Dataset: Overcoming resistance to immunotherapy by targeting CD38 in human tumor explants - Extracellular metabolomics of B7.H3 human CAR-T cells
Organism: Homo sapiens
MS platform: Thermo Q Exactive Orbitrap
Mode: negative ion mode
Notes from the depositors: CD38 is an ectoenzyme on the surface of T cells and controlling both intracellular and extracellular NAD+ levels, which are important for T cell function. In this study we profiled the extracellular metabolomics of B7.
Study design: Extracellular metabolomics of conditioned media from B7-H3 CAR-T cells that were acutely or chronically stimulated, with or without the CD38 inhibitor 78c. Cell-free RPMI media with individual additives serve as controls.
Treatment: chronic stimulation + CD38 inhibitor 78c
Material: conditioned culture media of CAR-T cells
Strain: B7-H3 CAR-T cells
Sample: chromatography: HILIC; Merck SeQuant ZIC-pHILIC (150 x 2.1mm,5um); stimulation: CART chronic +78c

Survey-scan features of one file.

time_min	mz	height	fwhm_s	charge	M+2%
2.39	108.045	1.7e5	33	-	-
2.39	191.082	1.6e5	15	-	-
2.41	145.014	2.1e5	14	-	-
2.41	213.963	1.9e5	10	-	-
2.43	112.985	7.1e5	10	-	-
2.43	123.045	2.7e5	10	-	-
2.45	118.904	1.1e6	6	-	-
2.45	199.007	9.3e5	14	1	-
2.45	167.119	7.4e5	15	1	-
2.45	176.071	7.4e5	34	1	-
2.45	135.051	2.0e5	22	-	-
2.47	139.051	2.8e5	19	-	-
2.49	125.024	8.2e5	12	1	-
2.49	160.897	5.1e5	12	-	-
2.49	162.894	5.0e5	12	-	-
2.49	120.901	4.6e5	12	-	-
2.49	184.097	2.1e5	30	-	-
2.49	135.052	1.5e5	9	-	-
2.51	116.907	1.4e6	12	-	-
2.51	149.001	8.2e5	10	-	-
2.51	174.056	5.2e5	12	-	-
2.51	129.019	3.1e5	7	-	-
2.51	164.891	1.9e5	10	-	-
2.55	135.045	1.7e5	60	-	-
2.57	228.033	3.1e5	22	-	-
2.57	93.001	1.9e5	12	-	-
2.59	74.991	3.3e5	12	-	-
2.59	92.021	3.1e5	12	-	-
2.59	172.098	1.7e5	35	-	-
2.62	241.073	3.4e5	16	-	-
2.62	182.082	1.5e5	36	-	-
2.64	100.985	1.2e6	13	-	-
2.64	165.055	2.6e5	19	-	-
2.66	179.046	2.7e5	33	-	-
2.68	239.019	2.6e5	12	-	-
2.70	131.071	3.8e5	22	-	-
2.70	321.091	1.9e5	23	-	-
2.70	393.041	1.5e5	16	-	-
2.72	129.019	6.9e5	20	-	-
2.72	258.920	5.9e5	179	-	-
2.72	83.014	2.4e5	12	-	-
2.72	214.048	2.1e5	26	-	-
2.72	181.991	2.1e5	11	-	-
2.72	366.032	1.9e5	20	-	-
2.72	380.905	1.6e5	153	-	-
2.74	74.025	3.6e5	30	-	-
2.78	154.998	3.0e5	12	-	-
2.80	193.062	2.0e5	20	-	-
2.80	217.035	1.6e5	14	-	-
2.80	204.051	1.5e5	22	-	-
2.82	155.035	1.5e6	13	1	-
2.82	96.977	7.4e5	66	-	-
2.82	220.064	2.4e5	27	-	-
2.84	158.082	8.0e5	28	1	-
2.84	154.051	8.0e5	22	-	-
2.84	144.030	5.1e5	19	-	-
2.84	212.056	1.7e5	21	-	-
2.86	226.017	9.0e5	12	-	-
2.86	139.007	8.1e5	15	-	-
2.86	242.012	5.9e5	14	1	-
2.88	257.924	1.7e5	149	-	-
2.90	105.019	3.1e5	13	-	-
2.94	109.029	2.7e5	13	-	-
2.96	87.009	4.7e5	10	-	-
2.96	153.067	4.0e5	29	-	-
2.96	209.045	2.9e5	23	-	-
2.97	116.035	4.5e5	13	-	-
2.97	181.061	3.7e5	31	1	18
2.97	225.051	3.0e5	20	-	-
2.97	156.066	2.1e5	30	-	-
2.97	223.072	1.9e5	28	-	-
2.97	128.017	1.5e5	23	-	-
2.99	134.061	1.1e6	17	1	-
2.99	123.056	9.9e5	38	1	-
2.99	209.056	5.3e5	36	1	-
2.99	144.045	3.4e5	16	-	-
2.99	188.092	3.2e5	22	-	-
2.99	320.895	2.1e5	122	1	-
3.01	227.019	1.3e6	14	1	-
3.01	188.035	4.8e5	16	-	-
3.01	200.032	2.7e5	17	-	-
3.03	186.040	1.7e5	16	-	-
3.05	423.123	6.6e5	35	1	-
3.05	203.001	1.8e5	9	-	-
3.05	172.025	1.7e5	14	-	-
3.07	122.032	1.3e6	15	1	-
3.07	357.060	2.0e5	16	-	-
3.07	211.057	1.7e5	28	-	-
3.07	293.106	1.6e5	19	-	-
3.07	258.007	1.5e5	14	-	-
3.09	197.957	1.6e5	182	-	-
3.11	165.078	2.7e5	14	-	-
3.11	195.041	2.4e5	19	-	-
3.13	777.182	1.8e5	13	-	-
3.13	245.092	1.7e5	15	-	-
3.15	117.055	8.1e5	7	-	-
3.15	232.924	7.0e5	19	-	-
3.15	328.151	5.5e5	33	-	-
3.15	415.023	3.6e5	15	-	-
3.15	370.868	2.2e5	7	-	-
